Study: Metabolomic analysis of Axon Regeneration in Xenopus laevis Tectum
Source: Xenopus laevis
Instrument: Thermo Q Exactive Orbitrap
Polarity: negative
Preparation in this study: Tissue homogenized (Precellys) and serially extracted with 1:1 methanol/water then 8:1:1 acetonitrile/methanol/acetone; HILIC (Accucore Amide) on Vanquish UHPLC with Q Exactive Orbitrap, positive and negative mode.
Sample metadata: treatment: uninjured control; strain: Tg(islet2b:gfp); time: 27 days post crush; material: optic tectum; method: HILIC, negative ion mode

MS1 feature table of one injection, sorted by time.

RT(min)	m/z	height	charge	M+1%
3.26	180.8991	5.1e4	-	-
3.26	391.1894	4.7e4	-	-
3.26	170.8702	4.0e4	-	-
3.26	345.1837	3.6e4	-	-
3.26	186.0015	3.6e4	-	-
3.26	160.8428	3.5e4	-	-
3.26	172.0832	3.1e4	-	-
3.26	135.9701	3.1e4	-	-
3.26	172.0911	3.1e4	-	-
3.26	159.8687	3.0e4	-	-
3.26	259.0501	2.5e4	-	-
3.26	214.8797	2.4e4	-	-
3.26	191.0000	2.1e4	-	-
3.26	275.8244	1.7e4	-	-
3.26	382.1638	1.5e4	-	-
3.26	273.8275	1.5e4	-	-
3.26	321.1030	1.3e4	-	-
3.26	126.8800	1.3e4	-	-
3.26	102.9557	1.2e4	-	-
3.26	318.0874	1.1e4	-	-
3.26	277.1309	1.1e4	-	-
3.26	229.7909	9.6e3	-	-
3.26	105.0182	9.2e3	-	-
3.26	159.8780	8.9e3	-	-
3.26	300.0315	8.3e3	-	-
3.26	288.0882	8.3e3	-	-
3.26	179.8413	8.2e3	-	-
3.26	231.0709	7.6e3	-	-
3.26	257.0468	6.4e3	-	-
3.26	272.0625	6.3e3	-	-
3.26	140.9119	6.1e3	-	-
3.26	384.9361	5.9e3	-	-
3.26	131.0353	5.4e3	-	-
3.26	254.0124	5.2e3	-	-
3.26	277.8214	5.0e3	-	-
3.26	195.8024	4.9e3	-	-
3.26	429.1451	4.7e3	-	-
3.26	468.0780	4.5e3	-	-
3.26	395.1761	4.5e3	-	-
3.26	332.1232	4.2e3	-	-
3.26	287.1517	4.1e3	-	-
3.26	336.8592	3.8e3	-	-
3.26	308.1717	3.4e3	-	-
3.26	348.0105	3.2e3	-	-
3.26	245.7524	3.2e3	-	-
3.26	486.0687	3.0e3	-	-
3.26	241.7907	2.9e3	-	-
3.26	163.9074	2.8e3	-	-
3.26	173.1077	2.8e3	-	-
3.27	142.8957	3.2e4	-	-
3.27	189.9311	3.0e4	-	-
3.27	177.8648	2.6e4	-	-
3.27	98.9056	1.1e4	-	-
3.27	118.0135	8.7e3	-	-
3.27	216.8768	7.3e3	-	-
3.27	238.8582	6.7e3	-	-
3.27	207.9182	5.9e3	-	-
3.27	108.9345	4.9e3	-	-
3.27	211.8056	4.5e3	-	-
3.27	191.9288	4.0e3	-	-
3.27	256.8224	3.2e3	-	-
3.27	206.7891	2.6e3	-	-
3.29	158.8700	1.7e4	-	-
3.29	312.9732	6.0e3	-	-
3.29	190.9967	2.9e3	-	-
3.31	352.0730	5.1e4	1	14
3.31	148.9516	1.2e4	-	-
3.33	128.9586	5.7e4	-	-
3.33	180.9725	4.6e4	-	-
3.33	144.9909	3.5e4	-	-
3.33	248.9607	2.9e4	-	-
3.33	221.8524	2.7e4	-	-
3.33	129.9749	2.5e4	-	-
3.33	219.8552	2.4e4	-	-
3.33	185.8652	2.2e4	-	-
3.33	136.9089	1.7e4	-	-
3.33	259.8165	1.4e4	-	-
3.33	157.8623	1.3e4	-	-
3.33	245.9475	1.2e4	-	-
3.33	203.8441	1.1e4	-	-
3.33	163.8463	1.1e4	-	-
3.33	105.0181	1.1e4	-	-
3.33	141.8672	9.9e3	-	-
3.33	161.8491	9.7e3	-	-
3.33	161.8751	9.5e3	-	-
3.33	332.9224	8.4e3	-	-
3.33	159.8593	8.0e3	-	-
3.33	119.9460	7.8e3	-	-
3.33	128.8771	7.7e3	-	-
3.33	264.9348	7.4e3	-	-
3.33	151.0254	6.5e3	-	-
3.33	267.9532	6.3e3	-	-
3.33	118.9298	6.2e3	-	-
3.33	150.9408	6.2e3	-	-
3.33	146.9651	4.7e3	-	-
3.33	326.8305	4.0e3	-	-
3.33	192.0509	3.9e3	-	-
3.33	168.8748	3.8e3	-	-
3.33	247.8904	2.8e3	-	-
3.34	181.8602	7.0e3	-	-
